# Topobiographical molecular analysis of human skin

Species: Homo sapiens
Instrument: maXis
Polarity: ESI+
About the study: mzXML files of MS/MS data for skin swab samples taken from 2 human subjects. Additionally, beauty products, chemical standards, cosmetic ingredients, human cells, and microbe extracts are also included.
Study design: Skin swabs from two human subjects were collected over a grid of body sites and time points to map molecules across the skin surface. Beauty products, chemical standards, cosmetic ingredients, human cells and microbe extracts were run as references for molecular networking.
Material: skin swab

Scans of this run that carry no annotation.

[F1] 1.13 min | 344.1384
strong (>30%): 105.031 163.074
medium (5-30%): 164.076 183.098 327.073
weak (<5%): 160.990 165.080 209.038 233.000 284.234

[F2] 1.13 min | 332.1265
strong (>30%): 149.058
medium (5-30%): 105.033 150.062
weak (<5%): 106.035 195.051 200.070 245.911 268.027 293.202 296.209

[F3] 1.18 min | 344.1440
strong (>30%): 105.032 163.073
medium (5-30%): 106.032 164.076 183.098
weak (<5%): 149.057 165.078 181.086 184.108 232.006

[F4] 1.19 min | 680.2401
strong (>30%): 337.103 365.133
medium (5-30%): 338.107 366.135
weak (<5%): 339.109 367.140

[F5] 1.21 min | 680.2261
strong (>30%): 337.102 365.131 366.136
medium (5-30%): 338.105 367.134
weak (<5%): 105.035 274.043 336.294 337.049 499.518

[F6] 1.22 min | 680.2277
strong (>30%): 337.101 365.133
medium (5-30%): 338.104 366.135
weak (<5%): 219.099 321.107 339.108 367.141

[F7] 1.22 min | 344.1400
strong (>30%): 163.073
medium (5-30%): 105.032 106.035 164.075 183.097
weak (<5%): 137.831 165.082 184.103 272.131 327.074

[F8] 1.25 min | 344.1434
strong (>30%): 105.032 163.074
medium (5-30%): 106.035 164.076 183.096
weak (<5%): 125.048 135.042 153.120 161.000 228.209

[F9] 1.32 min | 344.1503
strong (>30%): 105.031 163.073
medium (5-30%): 106.036 164.076 183.095
weak (<5%): 127.110 143.102 165.075 238.918 328.079

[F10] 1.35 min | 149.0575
strong (>30%): 105.032 149.059
medium (5-30%): 90.003 106.035 118.043 127.048 131.975 132.003 139.012

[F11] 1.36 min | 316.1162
strong (>30%): 105.032 149.058
medium (5-30%): 106.035 150.063 177.089 178.091
weak (<5%): 152.918 210.983 222.007 273.024

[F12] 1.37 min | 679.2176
strong (>30%): 337.101 365.133
medium (5-30%): 338.102 366.136
weak (<5%): 292.852 320.923 339.110 340.118 365.177 433.080

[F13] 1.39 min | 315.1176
strong (>30%): 105.032 149.058 177.089
medium (5-30%): 106.035 123.041 150.061 151.061 178.090 313.164
weak (<5%): 217.083

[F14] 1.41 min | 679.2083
strong (>30%): 337.102 365.132
medium (5-30%): 338.105 366.135 367.133
weak (<5%): 307.187 339.111 345.152 365.774 381.262

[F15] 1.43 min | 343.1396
strong (>30%): 163.074
medium (5-30%): 105.032 164.076 183.096

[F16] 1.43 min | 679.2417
strong (>30%): 337.102 365.133
medium (5-30%): 338.105 339.108 366.134
weak (<5%): 164.073 165.082 267.058 276.335 338.221

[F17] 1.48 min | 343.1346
strong (>30%): 105.032 163.074
medium (5-30%): 164.077 183.095
weak (<5%): 328.081

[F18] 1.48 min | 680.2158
strong (>30%): 337.102 365.133 366.138
medium (5-30%): 105.032 338.103 339.103 367.138
weak (<5%): 383.091 521.583 534.006

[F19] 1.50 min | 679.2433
strong (>30%): 337.102 365.133
medium (5-30%): 338.104 366.136
weak (<5%): 367.140

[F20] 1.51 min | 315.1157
strong (>30%): 105.032 149.057
medium (5-30%): 150.062 177.088 178.093 313.160
weak (<5%): 83.098 151.038 277.039 312.197

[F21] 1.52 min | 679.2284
strong (>30%): 337.102 365.133
medium (5-30%): 338.105 366.136
weak (<5%): 160.988 303.037 339.101 367.145

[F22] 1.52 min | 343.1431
strong (>30%): 105.032 163.074
medium (5-30%): 106.035 164.075
weak (<5%): 123.081 163.121 163.899 209.078 329.673 341.265

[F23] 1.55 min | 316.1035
strong (>30%): 149.058
medium (5-30%): 105.031 150.062 177.088 178.094
weak (<5%): 176.080 177.158 210.065 239.250 257.087

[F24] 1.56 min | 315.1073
strong (>30%): 149.058 177.090
medium (5-30%): 105.031 150.061 151.066 178.091 313.161
weak (<5%): 106.032 175.017 263.012

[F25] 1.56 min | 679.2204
strong (>30%): 337.102 365.134
medium (5-30%): 338.104 366.136 367.142
weak (<5%): 280.935 339.111 339.194 368.135 479.021

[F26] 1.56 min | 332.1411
strong (>30%): 149.058
medium (5-30%): 105.031 134.027 150.060 197.980 198.126
weak (<5%): 104.910 229.131 235.010 283.025

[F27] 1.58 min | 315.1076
strong (>30%): 149.058
medium (5-30%): 105.031 150.061 177.089 313.158
weak (<5%): 95.092 106.036 153.056 178.093 296.045

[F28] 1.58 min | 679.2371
strong (>30%): 337.101 365.133 366.136
medium (5-30%): 338.106 339.108
weak (<5%): 123.044 311.007 321.216 367.136 367.232

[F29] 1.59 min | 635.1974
strong (>30%): 337.102 338.104
medium (5-30%): 339.106 365.130
weak (<5%): 163.075 320.187 321.107 340.100 405.498 527.457

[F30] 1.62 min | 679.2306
strong (>30%): 337.103 365.133
medium (5-30%): 338.104 366.136
weak (<5%): 163.075 285.969 374.118 382.113 440.097 625.548
